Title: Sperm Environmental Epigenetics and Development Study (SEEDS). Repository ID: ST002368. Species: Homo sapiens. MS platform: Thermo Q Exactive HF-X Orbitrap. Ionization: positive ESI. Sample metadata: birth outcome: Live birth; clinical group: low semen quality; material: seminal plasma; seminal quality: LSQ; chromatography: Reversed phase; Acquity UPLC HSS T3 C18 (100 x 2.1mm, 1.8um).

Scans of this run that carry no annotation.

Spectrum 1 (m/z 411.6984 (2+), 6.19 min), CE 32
84.0809 (100)
110.0715 (30)
129.1024 (52)
130.0866 (18)
147.1133 (14)
195.0835 (9)
444.2873 (18)
462.2968 (33)
463.3016 (11)
547.3147 (10)

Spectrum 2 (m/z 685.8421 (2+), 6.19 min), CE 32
101.0705 (18)
110.0716 (100)
129.1024 (35)
130.0502 (59)
142.0869 (23)
147.0764 (66)
161.0919 (13)
680.8167 (13)
681.0760 (12)
908.4903 (23)

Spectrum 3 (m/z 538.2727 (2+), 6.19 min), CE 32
84.0446 (11)
86.0965 (100)
219.1351 (13)
372.6674 (10)
415.2135 (13)
429.2108 (16)
744.3256 (45)
745.3298 (10)
857.4141 (36)
858.4079 (12)

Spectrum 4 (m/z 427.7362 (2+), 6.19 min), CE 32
70.0651 (11)
84.0808 (100)
86.0964 (14)
110.0722 (32)
129.1030 (23)
302.8058 (11)
315.1917 (12)
419.2242 (45)
427.7349 (95)
726.3891 (11)

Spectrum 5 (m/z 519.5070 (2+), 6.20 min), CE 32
84.0445 (33)
84.0809 (75)
86.0966 (44)
112.1121 (81)
129.1026 (59)
129.1380 (48)
187.1443 (100)
391.2949 (39)
620.9859 (43)
621.3167 (53)

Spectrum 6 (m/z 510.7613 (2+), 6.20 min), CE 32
72.0809 (100)
84.0445 (34)
84.0808 (22)
86.0965 (94)
101.0711 (20)
102.0550 (24)
129.1024 (25)
185.1650 (58)
604.6627 (44)
604.9935 (34)

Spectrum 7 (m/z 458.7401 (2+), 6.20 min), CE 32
86.0965 (17)
112.1122 (27)
120.0810 (38)
129.1024 (23)
166.0863 (23)
204.0979 (35)
209.1286 (19)
227.1391 (100)
255.1338 (38)
370.1616 (28)

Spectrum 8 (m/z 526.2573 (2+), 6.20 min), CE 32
84.0446 (19)
84.0809 (18)
86.0965 (31)
110.0715 (100)
129.1024 (27)
166.0614 (20)
235.1189 (38)
477.7309 (19)
517.2665 (32)
526.2596 (97)

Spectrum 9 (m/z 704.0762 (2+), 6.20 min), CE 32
110.0715 (61)
120.0809 (24)
129.1024 (59)
159.0924 (16)
698.8299 (16)
699.0840 (19)
699.3344 (23)
699.5814 (17)
699.8291 (15)
704.0854 (100)

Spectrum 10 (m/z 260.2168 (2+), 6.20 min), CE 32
58.0654 (21)
84.0808 (22)
85.0284 (13)
112.1122 (29)
214.1698 (16)
223.1740 (10)
251.7039 (100)
252.2053 (28)
391.2954 (27)
462.3698 (7)

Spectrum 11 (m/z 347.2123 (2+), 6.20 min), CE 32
84.0810 (52)
110.0713 (20)
136.0618 (14)
301.0854 (40)
319.0983 (73)
347.2150 (100)
355.2975 (12)

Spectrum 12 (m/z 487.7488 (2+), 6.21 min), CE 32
72.0810 (32)
84.0811 (20)
86.0965 (44)
110.0714 (26)
120.0811 (33)
129.1028 (20)
201.1236 (100)
229.1183 (22)
532.2728 (34)
746.3718 (29)

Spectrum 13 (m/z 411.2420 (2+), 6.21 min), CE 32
84.0445 (6)
84.0809 (41)
110.0714 (11)
129.1023 (20)
130.0864 (7)
147.1126 (6)
411.2420 (100)
444.2857 (7)
462.2971 (15)
547.3124 (4)

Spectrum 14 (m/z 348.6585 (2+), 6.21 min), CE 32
70.0654 (19)
84.0445 (25)
110.0715 (31)
120.0810 (98)
166.0613 (17)
219.6080 (15)
231.1132 (100)
235.1191 (53)
351.1425 (19)
438.2095 (21)

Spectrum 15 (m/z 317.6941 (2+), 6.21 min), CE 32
84.0809 (52)
86.0965 (23)
110.0714 (100)
129.1025 (31)
156.0768 (22)
284.1714 (31)
299.6842 (38)
308.6889 (57)
315.1959 (23)
317.6942 (86)

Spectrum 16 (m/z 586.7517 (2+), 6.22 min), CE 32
86.0965 (30)
110.0714 (48)
120.0810 (17)
201.1237 (78)
415.1841 (17)
462.2472 (16)
472.6964 (43)
473.2008 (16)
586.7540 (100)
944.3911 (20)

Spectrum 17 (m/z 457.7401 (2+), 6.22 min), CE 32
86.0964 (31)
110.0715 (60)
120.0813 (100)
129.1025 (40)
166.0865 (30)
227.1393 (53)
255.1341 (22)
384.2133 (49)
457.7397 (50)
604.8231 (24)

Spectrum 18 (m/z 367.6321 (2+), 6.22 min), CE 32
196.5730 (20)
252.0898 (42)
266.0885 (21)
280.6008 (17)
303.6031 (40)
336.1158 (27)
345.1216 (100)
345.6240 (31)
359.1205 (30)
367.6313 (95)

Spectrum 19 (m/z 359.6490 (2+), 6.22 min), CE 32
70.0652 (95)
86.0963 (51)
110.0716 (100)
129.1022 (40)
207.1242 (61)
235.1193 (40)
359.6489 (38)
438.2109 (32)
493.2164 (37)
696.3104 (65)

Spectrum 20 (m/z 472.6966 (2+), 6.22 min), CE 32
70.0650 (18)
72.0809 (46)
84.0809 (27)
110.0715 (77)
129.1022 (40)
175.1185 (19)
357.6694 (30)
415.1832 (19)
472.6960 (100)
577.2731 (23)

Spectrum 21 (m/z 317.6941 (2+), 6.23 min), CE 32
84.0808 (48)
110.0715 (100)
129.1021 (24)
266.1613 (19)
284.1716 (29)
299.6834 (33)
308.6890 (49)
309.1883 (19)
315.1968 (22)
317.6946 (95)

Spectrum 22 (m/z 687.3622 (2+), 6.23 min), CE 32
120.0814 (4)
129.1025 (20)
166.0867 (3)
240.1343 (3)
277.1180 (3)
479.2152 (2)
604.8260 (5)
678.3527 (2)
687.3642 (100)
805.4230 (5)

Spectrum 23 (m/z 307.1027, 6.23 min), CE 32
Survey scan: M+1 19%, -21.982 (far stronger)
62.9817 (1)
77.9689 (1)
116.9925 (2)
149.0688 (3)
158.0192 (6)
160.0343 (5)
215.0393 (1)
216.0484 (31)
216.0913 (1)
307.1029 (100)

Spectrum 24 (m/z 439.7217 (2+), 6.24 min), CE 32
70.0653 (100)
120.0809 (15)
127.0862 (14)
175.1192 (27)
217.1337 (27)
274.1877 (88)
367.6960 (77)
368.1965 (25)
490.2610 (24)
637.3318 (20)

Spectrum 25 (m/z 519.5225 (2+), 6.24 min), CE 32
72.0810 (35)
84.0445 (35)
84.0809 (72)
86.0965 (61)
112.1121 (73)
129.1028 (79)
129.1384 (49)
136.0759 (37)
187.1444 (100)
391.2953 (39)

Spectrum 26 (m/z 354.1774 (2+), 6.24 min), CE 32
70.0658 (13)
72.0810 (14)
84.0814 (13)
88.0396 (17)
110.0716 (20)
120.0808 (100)
166.0867 (47)
177.1014 (13)
223.1050 (28)
386.1784 (22)

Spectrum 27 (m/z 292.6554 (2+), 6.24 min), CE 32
86.0961 (46)
110.0714 (28)
120.0801 (31)
156.0773 (100)
201.1249 (91)
220.8781 (27)
243.1081 (35)
261.8890 (39)
277.9207 (29)
356.1888 (33)

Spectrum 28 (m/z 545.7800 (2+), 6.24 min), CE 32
84.0444 (12)
84.0812 (8)
86.0966 (9)
110.0716 (15)
120.0810 (11)
129.1023 (10)
133.0606 (9)
232.1410 (13)
460.2817 (10)
545.7808 (100)

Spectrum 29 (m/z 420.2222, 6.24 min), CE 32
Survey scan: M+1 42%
70.0653 (75)
72.0806 (77)
84.0441 (98)
84.0800 (82)
86.0961 (72)
102.0555 (39)
110.0716 (100)
120.0813 (56)
129.1020 (66)
302.7796 (43)

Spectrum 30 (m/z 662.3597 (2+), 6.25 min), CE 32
101.0716 (21)
110.0714 (60)
129.1023 (22)
138.0544 (16)
201.1248 (18)
540.2764 (24)
596.8188 (20)
662.3585 (100)
759.4076 (16)
802.0866 (29)

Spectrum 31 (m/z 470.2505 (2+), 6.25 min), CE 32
84.0448 (26)
86.0960 (14)
110.0715 (73)
120.0806 (20)
129.1024 (16)
130.0497 (18)
147.0775 (23)
460.2841 (37)
461.2527 (15)
470.2505 (100)

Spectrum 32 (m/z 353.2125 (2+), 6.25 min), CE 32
84.0442 (34)
84.0810 (25)
86.0960 (32)
110.0719 (90)
120.0805 (55)
209.1035 (24)
315.1921 (34)
331.1281 (99)
335.0649 (26)
353.2105 (100)

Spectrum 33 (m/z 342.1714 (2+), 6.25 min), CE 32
84.0441 (9)
84.0820 (8)
86.0966 (47)
110.0707 (36)
117.9187 (8)
156.0767 (69)
201.1235 (100)
265.1079 (8)
269.1598 (9)
455.2289 (16)

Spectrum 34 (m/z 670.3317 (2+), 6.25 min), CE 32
101.0711 (20)
110.0715 (79)
120.0810 (13)
129.1025 (51)
130.0503 (40)
147.0767 (35)
161.0929 (12)
185.1667 (14)
626.3093 (15)
670.3318 (100)

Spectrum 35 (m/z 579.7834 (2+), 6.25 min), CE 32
84.0444 (42)
84.0809 (44)
86.0966 (69)
110.0712 (100)
120.0817 (29)
129.1021 (52)
187.1445 (93)
201.1232 (32)
695.6617 (27)
701.6639 (32)

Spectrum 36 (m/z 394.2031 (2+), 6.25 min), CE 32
84.0810 (5)
110.0714 (64)
129.1022 (5)
156.0771 (21)
195.0888 (5)
271.0022 (11)
371.1965 (6)
385.1960 (10)
394.2046 (100)
460.2782 (12)

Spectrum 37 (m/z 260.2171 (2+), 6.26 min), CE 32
58.0654 (20)
84.0808 (24)
112.1123 (29)
214.1699 (13)
223.1748 (9)
251.7040 (100)
252.2057 (31)
260.2204 (50)
391.2959 (27)
462.3678 (8)

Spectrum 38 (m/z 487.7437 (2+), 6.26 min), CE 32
70.0652 (44)
72.0809 (64)
84.0444 (45)
84.0809 (49)
86.0969 (58)
110.0712 (66)
120.0807 (100)
129.1022 (50)
186.1238 (73)
201.1230 (57)

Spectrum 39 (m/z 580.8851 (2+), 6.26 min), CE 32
84.0446 (57)
84.0810 (52)
86.0966 (60)
101.0711 (33)
110.0716 (100)
120.0809 (51)
129.1022 (74)
187.1443 (97)
526.7549 (28)
702.3170 (33)

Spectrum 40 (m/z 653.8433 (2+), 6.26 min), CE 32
101.0709 (16)
110.0717 (75)
129.1025 (52)
130.0500 (13)
147.0772 (14)
185.1657 (18)
462.2997 (24)
585.2023 (15)
649.5651 (14)
653.8381 (100)

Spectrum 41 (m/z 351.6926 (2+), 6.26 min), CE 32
84.0445 (61)
86.0965 (100)
101.0710 (22)
129.0661 (11)
132.1022 (32)
171.1132 (15)
197.1283 (18)
242.1510 (9)
243.1341 (16)
311.6658 (9)

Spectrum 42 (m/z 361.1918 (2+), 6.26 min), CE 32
60.0450 (69)
70.0652 (53)
84.0446 (90)
110.0715 (100)
130.0503 (69)
147.0772 (66)
225.0986 (94)
315.1964 (59)
343.1829 (71)
352.1882 (74)

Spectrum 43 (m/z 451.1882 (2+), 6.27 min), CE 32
86.0965 (100)
110.0713 (36)
120.0656 (16)
130.0655 (9)
159.0913 (9)
253.0932 (17)
368.1208 (12)
451.1917 (17)
483.1487 (14)
788.2823 (10)

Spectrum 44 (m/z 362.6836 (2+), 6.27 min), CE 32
86.0965 (100)
171.1129 (8)
324.1288 (7)
335.0692 (6)
362.6815 (6)
370.1326 (10)
498.1928 (15)
554.2546 (9)
611.2763 (30)
612.2715 (6)

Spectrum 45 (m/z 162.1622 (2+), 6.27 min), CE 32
70.9419 (24)
84.9598 (100)
88.9524 (19)
102.9685 (44)
103.9395 (64)
116.9474 (12)
121.9501 (22)
130.9630 (12)
147.9661 (14)
153.6489 (12)

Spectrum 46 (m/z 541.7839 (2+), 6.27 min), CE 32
84.0808 (32)
106.0501 (36)
120.0810 (100)
129.1023 (63)
519.7883 (33)
520.2872 (18)
685.8499 (34)
686.3499 (19)
759.3848 (24)
759.8730 (16)

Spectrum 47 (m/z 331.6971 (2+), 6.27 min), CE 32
70.0653 (18)
110.0716 (42)
156.5933 (20)
175.1193 (76)
312.1778 (100)
313.6871 (70)
314.1883 (30)
322.6921 (93)
323.1938 (28)
331.6973 (95)

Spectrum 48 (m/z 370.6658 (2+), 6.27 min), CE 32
86.0965 (31)
227.0925 (31)
241.0903 (10)
291.1232 (13)
291.6138 (35)
305.1184 (11)
305.6115 (27)
314.1240 (100)
314.6261 (22)
370.6664 (97)

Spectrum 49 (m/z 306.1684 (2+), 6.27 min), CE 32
86.0965 (100)
110.0716 (56)
141.1025 (20)
159.0923 (9)
213.0983 (72)
216.0490 (21)
237.1337 (11)
306.1649 (11)
312.1652 (17)
498.2469 (17)

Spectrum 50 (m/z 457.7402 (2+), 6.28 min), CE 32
70.0652 (32)
84.0444 (30)
84.0809 (42)
86.0965 (19)
101.0708 (12)
102.0549 (12)
110.0716 (33)
120.0807 (100)
129.1022 (47)
604.8209 (13)

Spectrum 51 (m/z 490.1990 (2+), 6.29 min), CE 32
70.0653 (57)
84.0445 (57)
110.0715 (82)
133.0609 (70)
195.0803 (35)
241.0819 (31)
304.1338 (21)
361.6488 (70)
370.1615 (100)
370.6632 (25)

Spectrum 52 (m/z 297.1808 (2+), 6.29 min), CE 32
73.0467 (3)
87.0552 (4)
226.6488 (10)
235.6563 (4)
265.0215 (6)
266.9918 (4)
281.0512 (23)
283.0306 (20)
299.0618 (100)
300.0620 (7)

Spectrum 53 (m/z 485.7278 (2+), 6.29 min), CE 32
84.0445 (86)
86.0965 (84)
110.0715 (100)
129.0661 (83)
225.0981 (52)
240.0982 (61)
285.1189 (71)
355.1251 (57)
372.1514 (77)
713.3479 (31)

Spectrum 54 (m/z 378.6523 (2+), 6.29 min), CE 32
84.0444 (26)
86.0964 (100)
101.0711 (25)
226.0732 (15)
249.0760 (11)
299.1037 (19)
313.1041 (44)
313.6050 (16)
378.6473 (26)
467.1346 (16)

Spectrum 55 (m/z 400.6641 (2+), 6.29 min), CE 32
69.0702 (6)
86.0965 (100)
110.0717 (18)
156.0774 (7)
164.0822 (7)
253.0928 (6)
271.1026 (13)
368.1190 (8)
483.1445 (7)
687.2399 (10)

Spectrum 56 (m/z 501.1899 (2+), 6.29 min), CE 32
70.0652 (30)
84.0446 (21)
84.0809 (24)
86.0964 (30)
110.0715 (81)
129.1024 (23)
201.1237 (52)
501.1873 (100)
591.0058 (27)
591.3341 (25)

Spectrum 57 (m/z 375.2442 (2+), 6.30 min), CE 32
84.0804 (39)
86.0961 (48)
110.0708 (30)
175.0867 (18)
221.0936 (10)
251.1475 (12)
307.1031 (66)
366.2397 (44)
366.7406 (14)
375.2425 (100)

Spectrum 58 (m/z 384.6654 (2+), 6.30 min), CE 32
70.0652 (9)
84.0437 (9)
88.0396 (17)
110.0715 (69)
130.0650 (100)
213.0983 (10)
268.0945 (21)
384.6695 (31)
527.3447 (9)
765.2310 (9)

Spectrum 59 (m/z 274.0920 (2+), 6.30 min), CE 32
121.0285 (100)
167.0338 (67)
172.0593 (26)
178.0482 (25)
179.0344 (40)
196.0605 (24)
197.0450 (57)
232.0787 (24)
259.9037 (59)
274.0917 (75)

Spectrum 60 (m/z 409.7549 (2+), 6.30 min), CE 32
70.0653 (24)
84.0440 (29)
84.0814 (45)
110.0713 (71)
129.1026 (43)
287.1086 (25)
297.8471 (25)
409.7528 (100)
